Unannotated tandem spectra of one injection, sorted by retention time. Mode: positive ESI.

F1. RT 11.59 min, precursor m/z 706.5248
HIGH, above 30% of base peak	706.525
MID, 10-30%	704.972, 703.568, 660.648, 604.464, 595.412, 594.396, 482.281, 472.975, 438.287, 392.273, 380.216, 336.217, 253.189, 186.126, 103.127
LOW, below 10%	620.389, 507.222, 498.986, 449.342, 440.287, 385.178, 316.205, 284.258, 234.140, 233.170, 226.953, 115.075

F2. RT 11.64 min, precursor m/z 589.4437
HIGH, above 30% of base peak	589.443, 587.553
MID, 10-30%	587.484, 587.293, 529.430, 519.057, 493.354, 464.317, 422.277, 415.316, 390.283, 377.180, 352.887, 346.793, 329.157, 301.712, 284.912, 237.078, 233.174, 226.954, 216.918, 213.006, 210.112, 207.111, 199.130, 177.043, 162.997, 162.054

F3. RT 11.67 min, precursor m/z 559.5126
HIGH, above 30% of base peak	559.511
MID, 10-30%	557.435, 556.497, 515.323, 510.603, 509.682, 489.330, 472.317, 471.320, 457.299, 449.284, 413.284, 412.367, 379.096, 378.272, 369.138, 330.846, 319.995, 310.326, 281.166, 256.158, 226.947, 216.923, 185.048, 175.048, 149.135, 134.018, 95.082

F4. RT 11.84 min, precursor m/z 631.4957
HIGH, above 30% of base peak	587.439, 586.438, 530.375, 474.311, 418.251
MID, 10-30%	629.532, 588.450, 586.582, 585.410, 548.893, 532.388, 531.381, 486.428, 475.377, 475.317, 474.822, 474.366, 471.410, 419.266, 325.213, 286.138, 273.131, 247.202, 239.225, 239.164, 189.140, 127.131, 115.081

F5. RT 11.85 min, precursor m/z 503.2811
HIGH, above 30% of base peak	503.284, 457.277
MID, 10-30%	501.431, 501.387, 501.341, 501.307, 499.355, 460.315, 445.265, 416.227, 399.228, 334.370, 331.201, 321.245, 319.146, 317.121, 287.134, 274.170, 266.178, 177.095, 168.073, 159.111, 132.097, 93.894
LOW, below 10%	458.274, 454.698, 403.223, 390.267

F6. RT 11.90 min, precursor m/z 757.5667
HIGH, above 30% of base peak	757.567
LOW, below 10%	727.454, 726.971, 670.504, 646.454, 577.441, 543.382, 526.354, 517.408, 515.293, 457.262, 433.001, 394.239, 367.238, 355.071, 352.886, 287.188, 282.070, 276.833, 258.160, 233.174, 225.040, 216.168, 216.147, 175.132, 159.038, 157.126, 112.047

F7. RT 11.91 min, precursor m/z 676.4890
HIGH, above 30% of base peak	676.480, 674.491, 673.533, 616.494, 614.463, 586.440, 563.367, 530.375, 480.377, 378.318
MID, 10-30%	659.876, 642.910, 563.440, 550.641, 453.240, 433.315, 377.316, 373.220, 352.311, 313.327, 271.192, 265.173, 241.114, 240.056, 154.160, 142.085, 137.071, 90.092

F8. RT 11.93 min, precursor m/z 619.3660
HIGH, above 30% of base peak	619.361
MID, 10-30%	617.643, 617.465, 617.397, 616.482, 574.373, 569.657, 549.531, 532.804, 483.315, 472.744, 467.202, 453.208, 438.788, 416.162, 369.303, 355.242, 344.869, 335.206, 331.294, 305.209, 273.104, 229.150, 226.949, 186.117, 137.131, 123.040, 117.092

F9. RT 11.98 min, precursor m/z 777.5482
HIGH, above 30% of base peak	777.548, 775.530
MID, 10-30%	775.607, 774.614, 773.546, 663.446, 521.391, 391.253, 363.263, 265.074
LOW, below 10%	708.448, 663.410, 649.645, 647.544, 551.307, 497.383, 495.478, 491.261, 405.316, 394.839, 391.087, 359.164, 284.087, 208.116, 203.070, 158.960, 135.009, 133.090

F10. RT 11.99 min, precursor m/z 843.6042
HIGH, above 30% of base peak	843.605
LOW, below 10%	841.661, 841.595, 840.587, 829.674, 800.705, 785.567, 776.522, 762.610, 761.593, 732.505, 731.488, 650.413, 613.461, 564.215, 521.509, 503.009, 440.291, 368.176, 360.134, 323.161, 319.277, 313.211, 311.112, 293.199, 234.179, 200.121, 171.102

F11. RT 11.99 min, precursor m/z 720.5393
HIGH, above 30% of base peak	720.537, 452.300
MID, 10-30%	718.514, 717.474, 609.415, 608.426, 565.431, 564.428, 493.323, 453.297, 435.026, 340.179, 337.197, 324.152, 280.154, 234.147, 233.171, 195.002, 183.063, 93.073
LOW, below 10%	610.177, 583.799, 552.860, 381.185, 348.197, 267.162, 261.130, 234.177

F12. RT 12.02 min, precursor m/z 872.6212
HIGH, above 30% of base peak	872.621
MID, 10-30%	870.604, 812.576, 644.534, 420.209, 323.289, 313.028, 264.090, 251.979, 175.040
LOW, below 10%	868.651, 839.741, 815.601, 760.501, 745.391, 737.496, 704.469, 670.540, 535.405, 532.319, 523.285, 436.228, 380.161, 363.162, 283.782, 213.089, 177.122, 168.091

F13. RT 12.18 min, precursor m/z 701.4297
HIGH, above 30% of base peak	701.431, 519.358
MID, 10-30%	699.587, 699.522, 699.460, 698.948, 698.540, 682.088, 679.468, 675.986, 645.491, 573.515, 565.294, 520.362, 491.067, 448.436, 322.163, 321.169, 283.152, 277.176, 251.136, 234.078, 226.950, 194.999, 165.099, 163.090, 90.935, 89.059

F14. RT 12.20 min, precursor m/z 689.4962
HIGH, above 30% of base peak	689.494, 686.440
MID, 10-30%	685.456, 670.771, 669.947, 647.185, 629.366, 580.425, 580.391, 579.390, 577.369, 557.542, 550.481, 549.479, 466.253, 414.209, 255.112, 175.132, 171.138, 120.972, 106.965
LOW, below 10%	687.448, 387.729, 370.754, 351.181, 299.058, 293.130, 287.133

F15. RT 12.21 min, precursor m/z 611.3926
HIGH, above 30% of base peak	609.412
MID, 10-30%	609.747, 609.595, 609.328, 599.575, 576.170, 565.574, 486.378, 479.266, 472.947, 456.989, 406.898, 371.287, 357.140, 334.318, 334.115, 322.292, 318.925, 273.124, 270.979, 255.232, 218.921, 216.928, 186.133, 175.132, 138.059, 117.092, 89.063

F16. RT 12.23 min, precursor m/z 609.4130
HIGH, above 30% of base peak	609.410
MID, 10-30%	607.536, 565.610, 563.363, 563.009, 527.289, 497.278, 496.877, 494.938, 493.171, 479.267, 471.172, 372.241, 362.922, 354.327, 337.097, 331.200, 327.304, 309.341, 272.930, 262.245, 243.083, 223.067, 215.160, 200.946, 176.059, 166.086, 145.096

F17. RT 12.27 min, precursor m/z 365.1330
HIGH, above 30% of base peak	363.309, 346.203, 322.031, 319.166, 307.157, 224.146, 197.059, 191.143, 184.172, 183.179, 166.156, 160.032, 130.118, 90.977

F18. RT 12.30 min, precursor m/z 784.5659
HIGH, above 30% of base peak	784.564
MID, 10-30%	726.573, 719.688, 693.930, 655.017, 606.521, 582.371, 560.300, 511.401, 425.250, 404.240, 386.252, 369.993, 349.205, 341.201, 325.144, 315.060, 290.141, 281.179, 258.159, 251.090, 243.939, 229.152, 203.125, 194.126, 135.129, 113.136, 87.047

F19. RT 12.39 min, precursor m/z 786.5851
HIGH, above 30% of base peak	786.584
MID, 10-30%	784.570, 674.461
LOW, below 10%	706.959, 681.354, 672.451, 669.508, 613.855, 521.300, 516.803, 423.257, 360.229, 353.166, 344.933, 336.150, 329.135, 323.100, 316.697, 242.069, 229.147, 216.916, 211.037, 206.899, 185.140, 176.071, 123.096, 118.082, 100.076

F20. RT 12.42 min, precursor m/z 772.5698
HIGH, above 30% of base peak	772.570
MID, 10-30%	391.278, 378.277, 335.222, 322.214, 216.920
LOW, below 10%	770.630, 770.563, 769.563, 575.417, 572.213, 430.907, 410.254, 393.935, 392.291, 387.131, 337.230, 315.135, 289.145, 277.131, 254.147, 253.182, 241.067, 224.105, 194.127, 186.123, 169.049, 124.048

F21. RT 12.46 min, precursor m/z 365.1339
HIGH, above 30% of base peak	365.137, 363.266, 349.320, 334.267, 324.368, 324.318, 308.122, 282.901, 243.871, 184.172, 183.183, 162.991, 162.050, 158.963, 152.950, 149.022, 137.126, 122.947, 105.923, 90.975

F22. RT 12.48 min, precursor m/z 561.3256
HIGH, above 30% of base peak	561.325, 559.514, 559.378
MID, 10-30%	559.116, 515.322, 343.127, 278.243, 226.953, 179.114
LOW, below 10%	558.453, 513.111, 502.454, 487.321, 457.283, 437.205, 429.137, 288.888, 281.314, 279.079, 275.168, 253.150, 211.094, 210.047, 198.863, 185.096, 177.074, 162.998, 158.975

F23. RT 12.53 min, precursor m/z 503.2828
HIGH, above 30% of base peak	503.283
MID, 10-30%	501.342, 457.959, 457.283, 444.363, 437.247, 417.814, 415.268, 401.245, 399.232, 369.132, 352.908, 322.993, 256.234, 242.852, 241.040, 237.108, 217.087, 213.023, 176.066, 162.045, 135.000, 90.979, 83.995
LOW, below 10%	349.856, 323.203, 228.931, 161.023

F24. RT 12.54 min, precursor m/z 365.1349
HIGH, above 30% of base peak	349.314, 305.161, 270.045, 269.124, 252.077, 222.186, 207.133, 184.167, 166.171, 165.051, 162.047, 146.101, 80.949

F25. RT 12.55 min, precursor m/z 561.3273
HIGH, above 30% of base peak	561.324, 559.512, 559.382
MID, 10-30%	559.459, 559.426, 558.438, 558.073, 515.384, 514.378, 512.850, 492.880, 446.347, 427.265, 397.335, 390.309, 357.155, 336.168, 277.041, 267.262, 240.968, 237.114, 226.955, 197.076, 184.891, 176.065, 158.966, 157.082, 130.166

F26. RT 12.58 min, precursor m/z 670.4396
HIGH, above 30% of base peak	670.435, 668.421, 667.509, 667.473, 646.418, 467.203, 429.282, 333.190, 330.936, 311.302, 283.273, 281.179, 241.069, 222.059, 204.066, 137.069
MID, 10-30%	667.409, 640.417, 624.624, 547.873, 541.392, 414.293, 345.845, 301.270, 284.798, 257.104, 170.055, 106.966

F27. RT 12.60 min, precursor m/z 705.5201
HIGH, above 30% of base peak	705.522
MID, 10-30%	703.510, 702.491, 702.430, 669.457, 663.451, 645.490, 608.384, 606.356, 573.288, 510.337, 501.506, 393.316, 324.337, 297.207, 279.195, 261.180, 259.176, 247.833, 226.954, 216.919, 176.149, 176.070, 132.099, 117.092, 109.102, 90.977, 89.061

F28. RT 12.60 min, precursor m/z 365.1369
HIGH, above 30% of base peak	363.210, 350.313, 349.318, 284.167, 199.141, 197.093, 184.167, 183.189, 163.095, 162.999, 162.051, 161.017, 158.966, 128.953, 116.049, 90.978
MID, 10-30%	347.317, 336.813, 195.019

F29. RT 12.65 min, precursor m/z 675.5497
HIGH, above 30% of base peak	675.553, 673.539
MID, 10-30%	673.613, 605.493, 563.427, 511.708, 505.414, 427.476, 417.327, 400.198, 390.188, 384.761, 311.167, 309.276, 305.981, 305.279, 295.013, 278.124, 268.189, 266.288, 257.831, 236.989, 231.068, 216.926, 176.068, 149.103, 137.070, 135.007

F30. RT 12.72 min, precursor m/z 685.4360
HIGH, above 30% of base peak	685.437, 683.438, 197.082
MID, 10-30%	683.911, 683.543, 682.564, 618.243, 614.389, 577.381, 558.823, 496.274, 460.419, 453.183, 408.253, 312.031, 283.254, 278.928, 276.936, 252.159, 241.069, 228.138, 222.154, 221.039, 216.920, 213.116, 179.067, 175.031, 125.029

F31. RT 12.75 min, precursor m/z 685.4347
HIGH, above 30% of base peak	685.435, 683.439, 516.873, 352.945, 331.214, 226.952, 216.931, 195.069
MID, 10-30%	683.537, 644.456, 598.665, 578.372, 537.554, 500.291, 447.309, 413.287, 412.903, 402.268, 380.959, 371.237, 256.909, 243.946, 227.153, 223.058, 200.135, 179.074, 177.047, 117.092

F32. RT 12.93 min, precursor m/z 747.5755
HIGH, above 30% of base peak	747.573, 745.558
MID, 10-30%	634.501, 633.431, 537.405, 521.298
LOW, below 10%	744.476, 744.032, 743.536, 715.484, 689.410, 687.595, 635.448, 634.413, 600.522, 579.982, 548.354, 540.399, 537.478, 505.300, 459.332, 396.228, 335.218, 321.199, 302.209, 234.015, 131.070, 86.099

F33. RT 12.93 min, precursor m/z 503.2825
HIGH, above 30% of base peak	503.280, 501.349, 457.274
MID, 10-30%	501.298, 500.404, 459.283, 454.288, 400.298, 400.231, 399.229, 399.146, 357.187, 355.247, 331.205, 324.313, 321.234, 195.100, 183.114, 139.064
LOW, below 10%	501.420, 501.200, 436.305, 343.203, 332.139, 299.142, 266.191, 162.046, 130.957

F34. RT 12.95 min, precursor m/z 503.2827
HIGH, above 30% of base peak	503.283
MID, 10-30%	501.428, 501.373, 501.328, 458.280, 457.277, 403.295, 399.243, 389.247, 389.027, 367.345, 234.185, 232.100, 220.970, 176.065, 174.009, 158.968, 106.949
LOW, below 10%	459.331, 459.281, 411.266, 400.238, 388.192, 335.746, 330.073, 301.208, 245.109, 168.073

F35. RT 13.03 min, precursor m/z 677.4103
HIGH, above 30% of base peak	663.455, 607.389, 551.329, 495.266
MID, 10-30%	677.409, 675.547, 608.394, 552.333, 439.208
LOW, below 10%	674.539, 664.466, 663.531, 642.930, 632.389, 621.647, 582.253, 558.544, 551.410, 539.401, 538.399, 496.269, 467.813, 385.169, 377.314, 375.286, 284.838, 122.028, 77.927

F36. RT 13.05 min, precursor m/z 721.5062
HIGH, above 30% of base peak	685.436
MID, 10-30%	718.551, 663.455, 551.329
LOW, below 10%	708.359, 686.448, 684.313, 683.487, 670.962, 664.459, 608.391, 607.393, 552.332, 537.403, 495.364, 495.267, 453.846, 389.254, 327.208, 309.206, 200.954, 200.124, 196.006, 195.012, 181.086, 175.135, 169.046, 88.045

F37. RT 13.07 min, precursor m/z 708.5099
HIGH, above 30% of base peak	664.454, 663.453, 608.392, 607.391, 551.327, 495.263
MID, 10-30%	665.457, 552.332, 496.266
LOW, below 10%	708.509, 706.537, 706.438, 705.446, 704.513, 663.541, 609.497, 609.396, 608.475, 555.357, 553.329, 546.129, 439.200, 436.725, 351.158, 350.161, 304.149, 287.146, 286.141

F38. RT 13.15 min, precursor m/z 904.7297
HIGH, above 30% of base peak	664.461, 663.451, 242.283
MID, 10-30%	685.430, 607.387, 551.340, 430.907, 243.285, 241.178, 241.108, 240.239, 226.947
LOW, below 10%	904.722, 686.429, 665.450, 660.891, 633.838, 430.216, 270.008, 245.129, 244.165, 243.938, 243.120, 242.210, 242.068, 241.132, 231.246, 176.062

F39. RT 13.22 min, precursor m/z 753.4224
HIGH, above 30% of base peak	686.442, 685.437
MID, 10-30%	749.511, 711.317, 687.439, 681.518, 670.550, 607.385, 530.856, 357.152, 355.070, 306.972, 261.168, 243.940, 242.954, 226.949, 216.921, 158.971, 140.071
LOW, below 10%	693.156, 608.383, 540.882, 470.866, 463.014, 345.881, 294.941, 243.292, 131.086

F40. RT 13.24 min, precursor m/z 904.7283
HIGH, above 30% of base peak	663.446, 242.282, 226.959
MID, 10-30%	828.910, 666.453, 664.448, 641.483, 589.744, 558.854, 552.329, 539.834, 533.001, 429.092, 378.817, 362.925, 361.863, 356.078, 355.072, 247.164, 244.294, 243.287, 138.041, 120.981, 113.123
LOW, below 10%	666.930, 664.243, 551.326, 430.908

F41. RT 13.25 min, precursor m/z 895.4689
HIGH, above 30% of base peak	585.218, 311.255, 274.971, 230.140
MID, 10-30%	895.476, 767.853, 732.443, 595.199, 587.237, 586.223, 567.277, 567.216, 496.262, 312.261, 294.944, 256.953, 238.254, 231.144, 230.283, 230.243, 226.954, 216.923, 215.169, 204.123, 181.155, 158.965, 91.958, 90.979

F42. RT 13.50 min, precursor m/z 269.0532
HIGH, above 30% of base peak	131.003
MID, 10-30%	238.914, 228.981, 209.926, 209.057, 192.912, 190.935, 190.849, 185.045, 181.051, 177.004, 167.025, 154.939, 150.970, 149.012, 128.897, 127.888, 119.001, 116.984, 112.992, 112.922, 98.975, 85.000, 82.984
LOW, below 10%	262.892, 188.918, 184.078, 134.112

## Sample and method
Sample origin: Pseudomonas aeruginosa
Instrument: maXis
Preparation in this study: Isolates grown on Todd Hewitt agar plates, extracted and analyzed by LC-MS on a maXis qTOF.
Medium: Todd Hewitt agar
Material: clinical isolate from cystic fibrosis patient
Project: CF Strains Todd Hewitt Agar
